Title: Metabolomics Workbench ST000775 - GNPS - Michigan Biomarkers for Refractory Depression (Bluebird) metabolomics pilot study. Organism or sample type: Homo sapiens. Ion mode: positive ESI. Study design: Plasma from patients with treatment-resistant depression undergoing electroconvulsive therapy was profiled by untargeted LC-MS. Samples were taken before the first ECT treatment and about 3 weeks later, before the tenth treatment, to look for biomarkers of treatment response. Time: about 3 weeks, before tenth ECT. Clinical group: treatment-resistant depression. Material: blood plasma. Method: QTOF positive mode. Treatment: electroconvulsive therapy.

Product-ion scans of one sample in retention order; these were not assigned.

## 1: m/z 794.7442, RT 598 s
494.4290 325
495.4376 646
496.4450 952
497.4464 831
519.4391 230
520.4432 850
521.4480 999
523.4657 239
548.4743 297
549.4771 517
576.5063 621
577.5114 893
578.5216 189
579.5289 274

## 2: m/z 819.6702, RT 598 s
519.4403 501
520.4434 719
521.4551 748
522.4579 999
545.4547 282
546.4590 536
547.4712 247
548.4747 463
573.4865 259
574.4902 555
576.5056 392
601.5179 398
602.5209 914
802.6983 351

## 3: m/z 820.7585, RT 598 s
520.4442 599
521.4502 871
522.4598 999
523.4625 953
546.4596 351
547.4653 479
548.4745 307
549.4786 336
574.4904 331
575.4943 481
577.5089 284
602.5220 526
603.5258 831
803.7025 353

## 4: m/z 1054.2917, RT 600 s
184.0765 40
221.0804 56
253.0898 65
281.0502 72
341.0189 39
355.0707 158
415.0295 48
429.0919 109
503.1151 34
577.1481 32
623.5197 63
849.7027 32
1037.2107 46
1054.2941 999

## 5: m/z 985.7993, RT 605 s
59.0629 33
195.0367 19
196.0428 7
639.5031 11
900.7092 105
902.7177 17
903.7280 71
925.6813 169
926.6918 17
927.7250 15
941.6489 9
941.7133 8
968.7424 7
985.7917 999

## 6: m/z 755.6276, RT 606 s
59.0627 147
195.0403 21
369.3597 59
482.3832 67
482.4275 117
496.4296 119
496.4517 51
509.4385 34
509.4608 86
538.4813 71
627.4459 76
738.6041 104
753.2338 63
755.6361 999

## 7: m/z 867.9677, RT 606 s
523.4795 484
552.5087 360
563.7902 575
564.8000 999
565.7983 370
577.5099 456
579.5273 969
580.5194 716
580.5494 397
611.8734 660
613.8953 470
807.6445 415
850.7551 356
863.7166 751

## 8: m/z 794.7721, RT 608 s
183.1752 29
211.2067 26
239.2382 33
265.2532 43
493.4247 79
495.4385 902
521.4535 999
523.4716 408
549.4851 780
551.5033 135
577.5159 859
605.5504 57
777.6956 62
792.1718 39

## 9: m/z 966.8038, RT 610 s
59.0633 20
88.0775 49
429.3720 131
430.3749 177
431.3845 58
445.3661 120
446.3737 117
488.4348 68
489.4377 57
503.4207 24
504.4270 43
505.4309 11
575.4999 23
966.8078 999

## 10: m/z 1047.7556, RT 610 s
116.9690 51
195.0372 999
852.7126 12
853.7102 118
901.7144 10
1044.3618 10
1047.7489 972

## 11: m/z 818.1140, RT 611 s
518.5189 344
519.4352 788
520.5439 431
521.4528 999
523.4769 368
545.4598 640
551.4916 621
575.5002 249
577.5236 542
601.5146 719
760.5938 782
782.7299 635
799.6733 668
800.7830 688

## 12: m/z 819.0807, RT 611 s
519.4342 289
519.4547 234
521.4587 999
523.4673 253
545.4582 615
547.4697 416
551.4989 399
573.4887 429
575.4953 284
577.5189 182
579.5399 191
601.5183 357
783.6973 226
801.6781 125

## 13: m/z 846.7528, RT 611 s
263.2385 140
265.2541 60
285.2437 48
339.2906 46
547.4688 881
549.4843 919
573.4841 783
575.4994 749
601.5145 999
603.5298 180
811.7160 96
829.7247 468
844.0378 81
846.7475 543

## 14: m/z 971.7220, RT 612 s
195.0361 442
313.2690 90
623.5037 498
624.5081 999
625.5151 450
626.5224 872
650.5154 114
652.5320 71
697.5193 88
698.5009 55
698.5246 161
889.7418 79
911.7180 145
954.7606 290

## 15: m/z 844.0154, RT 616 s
250.2569 165
509.4551 640
535.4681 423
544.5210 164
544.5539 542
546.5655 526
549.4978 999
563.5079 434
565.5436 134
571.4807 151
577.5283 118
599.5524 138
604.5372 277
827.7322 121

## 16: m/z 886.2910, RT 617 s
564.5018 198
573.4832 243
575.4960 303
577.5129 229
580.8286 82
581.8353 539
582.8442 73
599.4954 320
601.5112 227
613.8878 299
855.7363 169
867.8355 246
868.7511 92
886.2881 999

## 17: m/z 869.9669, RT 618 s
523.4738 147
535.4660 737
537.4899 999
549.4635 198
549.4901 409
561.4720 271
561.4917 676
563.5047 612
572.5726 183
572.5904 266
575.4971 949
575.5301 205
577.5220 174
589.5103 491

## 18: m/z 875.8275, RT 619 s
574.4905 224
575.4966 529
576.5033 812
577.5099 970
578.5146 999
579.5250 513
580.5264 393
600.5045 442
601.5096 889
602.5132 815
603.5256 133
604.5274 139
840.7401 134
858.7540 846

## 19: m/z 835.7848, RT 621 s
535.4681 297
536.4727 533
537.4874 520
538.4907 848
548.4733 173
550.4896 259
561.4860 515
562.4909 999
564.5020 344
575.5017 348
576.5065 768
577.5175 317
578.5204 724
590.5219 256

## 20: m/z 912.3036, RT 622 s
564.5045 97
589.5206 126
590.5247 297
592.5331 102
599.5003 102
607.8536 362
608.8531 202
611.8830 160
612.8801 106
893.8530 138
894.7537 154
903.7084 99
903.7469 222
912.3116 999

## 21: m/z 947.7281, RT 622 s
549.4944 117
578.5153 77
601.5137 159
602.5259 153
619.6255 103
623.5156 120
649.5303 109
829.7173 87
853.7700 83
865.7223 999
887.6854 103
887.7209 104
887.7432 135
930.8983 98

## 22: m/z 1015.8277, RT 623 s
59.0627 45
185.1183 16
195.0375 39
237.0842 126
827.7045 40
853.7255 299
854.7418 23
903.7453 30
930.7573 226
955.6816 28
955.7327 137
956.6620 16
956.6924 21
1015.8416 999

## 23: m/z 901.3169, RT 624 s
577.5177 420
578.5219 905
579.5223 999
580.5247 210
600.5009 252
601.5106 413
602.5186 167
603.5303 147
626.5187 256
627.5233 393
628.5297 120
883.7634 312
884.7734 193
901.3206 212

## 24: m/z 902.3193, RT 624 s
577.5171 174
578.5228 435
579.5232 677
580.5259 415
597.8648 606
601.5125 254
602.5185 384
603.5267 177
604.5327 188
613.8899 355
627.5205 137
628.5342 216
884.7672 205
902.3249 999

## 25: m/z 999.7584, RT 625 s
116.9682 45
195.0364 898
601.5146 25
651.5411 22
652.5167 18
652.5392 19
653.5496 16
654.5562 17
698.5281 18
879.7352 28
939.7563 48
939.7964 30
982.6856 25
999.7623 999

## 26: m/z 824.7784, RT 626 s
522.4562 69
523.4685 321
524.4727 698
525.4757 664
549.4880 250
550.4886 813
551.4944 999
552.5061 157
553.5099 189
577.5156 131
578.5206 498
579.5250 663
607.5568 73
807.7316 40

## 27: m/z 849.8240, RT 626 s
547.4708 42
548.4733 77
549.4849 581
550.4877 763
551.5000 498
552.5033 669
575.5005 738
576.5034 999
577.5165 306
578.5189 513
603.5340 218
604.5359 475
832.7425 117
847.0469 60

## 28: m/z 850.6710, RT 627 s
549.4867 229
550.4899 572
551.4943 672
552.5056 483
553.5078 448
575.5034 302
576.5056 935
577.5088 999
578.5215 273
579.5244 296
603.5358 54
604.5365 193
605.5404 250
833.7443 80

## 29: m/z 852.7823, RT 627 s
550.4907 59
551.4946 101
552.4937 172
553.5033 135
554.5114 75
555.5168 55
576.5056 79
577.5101 170
578.5143 231
579.5168 170
580.5312 56
581.5245 31
606.5383 38
852.7784 999

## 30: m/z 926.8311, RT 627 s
577.5079 213
578.5216 275
579.5245 247
603.5292 437
604.5378 999
605.5419 974
625.5142 299
626.5220 500
627.5248 631
628.5354 160
629.5371 207
652.5366 225
653.5384 289
909.7798 862
